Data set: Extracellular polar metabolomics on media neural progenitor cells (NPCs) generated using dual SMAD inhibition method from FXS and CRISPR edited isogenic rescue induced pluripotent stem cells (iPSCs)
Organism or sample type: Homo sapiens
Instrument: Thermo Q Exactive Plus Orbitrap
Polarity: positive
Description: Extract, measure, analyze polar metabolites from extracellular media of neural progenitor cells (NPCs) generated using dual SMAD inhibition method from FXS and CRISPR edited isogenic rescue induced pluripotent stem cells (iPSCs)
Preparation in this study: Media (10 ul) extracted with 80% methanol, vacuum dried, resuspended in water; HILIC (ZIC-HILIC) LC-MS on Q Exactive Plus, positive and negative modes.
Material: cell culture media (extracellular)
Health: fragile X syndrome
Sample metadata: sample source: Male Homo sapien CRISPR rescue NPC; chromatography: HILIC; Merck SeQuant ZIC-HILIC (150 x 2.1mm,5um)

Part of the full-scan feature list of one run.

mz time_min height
120.056 2.78 1.3e5
174.112 2.78 1.2e5
312.201 2.78 1.1e5
440.321 2.78 1.1e5
108.081 2.78 1.1e5
622.364 2.78 8.7e4
128.953 2.80 1.6e5
89.060 2.83 3.8e5
314.180 2.83 2.0e5
136.067 2.83 1.8e5
168.123 2.83 1.7e5
136.075 2.83 1.6e5
740.462 2.83 1.0e5
118.091 2.83 9.7e4
497.235 2.85 4.3e5
541.261 2.85 4.0e5
629.314 2.85 2.6e5
673.340 2.85 2.1e5
217.104 2.85 1.7e5
349.183 2.85 1.1e5
173.078 2.85 1.0e5
289.125 2.85 9.8e4
182.092 2.85 9.4e4
578.337 2.85 8.8e4
134.071 2.85 8.6e4
128.082 2.85 8.6e4
180.113 2.85 8.4e4
161.096 2.85 8.1e4
91.055 2.88 4.8e5
585.288 2.88 3.6e5
358.206 2.88 2.9e5
319.115 2.88 2.1e5
163.098 2.88 9.4e4
170.064 2.88 9.1e4
235.107 2.88 8.3e4
206.138 2.90 3.8e5
143.039 2.90 1.2e5
184.108 2.90 1.2e5
209.102 2.90 9.7e4
171.185 2.92 1.4e5
197.128 2.92 9.9e4
257.149 2.92 9.8e4
136.056 2.95 1.7e5
131.162 2.95 1.4e5
221.017 2.95 1.2e5
227.139 2.95 1.1e5
565.361 2.95 1.0e5
149.128 2.95 1.0e5
146.165 2.95 9.6e4
287.123 2.95 8.9e4
137.071 2.97 3.6e5
542.265 2.97 1.5e5
311.169 2.97 9.5e4
154.053 2.97 9.4e4
209.128 2.97 7.5e4
160.075 2.99 1.3e5
279.159 2.99 1.2e5
268.127 3.02 1.1e5
146.117 3.02 7.3e4
304.299 3.04 4.0e5
154.050 3.04 1.0e5
89.071 3.07 1.2e5
281.116 3.07 1.2e5
170.129 3.07 1.0e5
190.086 3.07 8.1e4
178.114 3.09 1.8e5
150.128 3.09 1.7e5
136.068 3.09 1.3e5
122.060 3.09 1.0e5
383.217 3.09 8.6e4
310.248 3.11 2.4e5
435.164 3.11 1.4e5
186.221 3.11 1.2e5
240.143 3.11 9.9e4
230.102 3.14 1.9e5
158.117 3.14 1.0e5
144.113 3.14 9.6e4
236.091 3.14 9.1e4
72.045 3.14 8.7e4
498.238 3.16 1.3e5
192.065 3.16 1.1e5
232.118 3.16 9.2e4
119.060 3.18 4.5e5
405.322 3.18 4.4e5
79.042 3.18 2.0e5
254.159 3.18 1.8e5
175.096 3.18 1.8e5
399.027 3.18 1.4e5
546.487 3.18 1.3e5
178.086 3.18 1.1e5
190.050 3.18 1.0e5
256.012 3.18 8.8e4
342.175 3.18 8.8e4
630.317 3.18 8.7e4
133.097 3.21 1.9e5
379.136 3.21 1.9e5
147.055 3.21 1.5e5
261.073 3.21 1.4e5
203.139 3.21 1.3e5
217.118 3.21 1.2e5
237.123 3.21 1.0e5
235.118 3.21 9.8e4
195.076 3.21 8.9e4
123.061 3.23 2.5e5
164.082 3.23 1.7e5
239.101 3.23 1.5e5
123.065 3.23 1.2e5
479.190 3.23 1.1e5
258.279 3.23 1.0e5
182.165 3.23 1.0e5
263.081 3.23 9.8e4
586.291 3.23 9.4e4
287.123 3.23 9.1e4
430.227 3.23 8.0e4
849.442 3.23 7.9e4
218.093 3.23 6.8e4
97.040 3.26 4.2e5
363.141 3.26 2.4e5
261.130 3.26 2.3e5
196.133 3.26 1.4e5
219.122 3.26 1.3e5
636.379 3.26 9.2e4
349.125 3.28 3.5e5
305.099 3.28 2.9e5
119.049 3.28 2.4e5
248.077 3.28 2.4e5
275.089 3.28 2.2e5
179.119 3.28 2.1e5
335.109 3.28 1.9e5
289.125 3.28 1.7e5
160.062 3.28 1.7e5
222.112 3.28 1.3e5
118.091 3.28 1.1e5
219.113 3.28 9.4e4
386.201 3.28 8.6e4
521.336 3.28 8.2e4
291.083 3.30 1.8e5
454.212 3.30 1.2e5
198.112 3.30 1.1e5
562.343 3.30 9.4e4
368.424 3.30 8.8e4
176.118 3.33 8.5e4
212.139 3.33 7.8e4
232.082 3.33 7.6e4
187.086 3.35 8.8e4
148.042 3.37 3.5e5
178.114 3.37 2.7e5
170.117 3.37 1.9e5
441.334 3.37 1.7e5
143.118 3.37 1.4e5
180.129 3.40 2.7e5
178.129 3.40 2.5e5
178.133 3.40 2.4e5
146.137 3.40 1.2e5
236.103 3.40 7.7e4
297.154 3.42 1.3e5
263.096 3.42 1.1e5
546.488 3.42 1.1e5
116.143 3.42 8.0e4
136.021 3.44 1.6e5
209.102 3.44 9.0e4
105.074 3.44 8.9e4
442.337 3.44 7.2e4
178.115 3.47 2.7e5
319.160 3.47 1.6e5
247.057 3.47 1.3e5
182.092 3.47 1.1e5
383.217 3.47 8.9e4
135.055 3.47 8.4e4
382.279 3.47 8.1e4
187.144 3.49 4.7e5
137.071 3.49 3.3e5
112.076 3.49 2.5e5
257.149 3.49 1.1e5
220.133 3.49 1.0e5
282.119 3.49 9.9e4
120.102 3.49 9.8e4
156.102 3.49 9.6e4
89.071 3.49 8.5e4
349.183 3.49 7.8e4
222.076 3.49 7.1e4
194.081 3.49 6.7e4
101.108 3.52 1.6e5
136.056 3.52 1.4e5
149.100 3.52 8.5e4
260.112 3.52 8.2e4
168.076 3.52 8.2e4
118.091 3.54 1.0e5
174.112 3.54 8.1e4
207.017 3.56 1.2e5
252.108 3.56 9.9e4
158.117 3.56 8.7e4
368.424 3.56 8.6e4
210.079 3.59 2.4e5
87.056 3.59 1.3e5
240.152 3.59 1.3e5
271.128 3.59 1.1e5
210.196 3.59 1.0e5
126.077 3.59 9.0e4
155.154 3.59 8.4e4
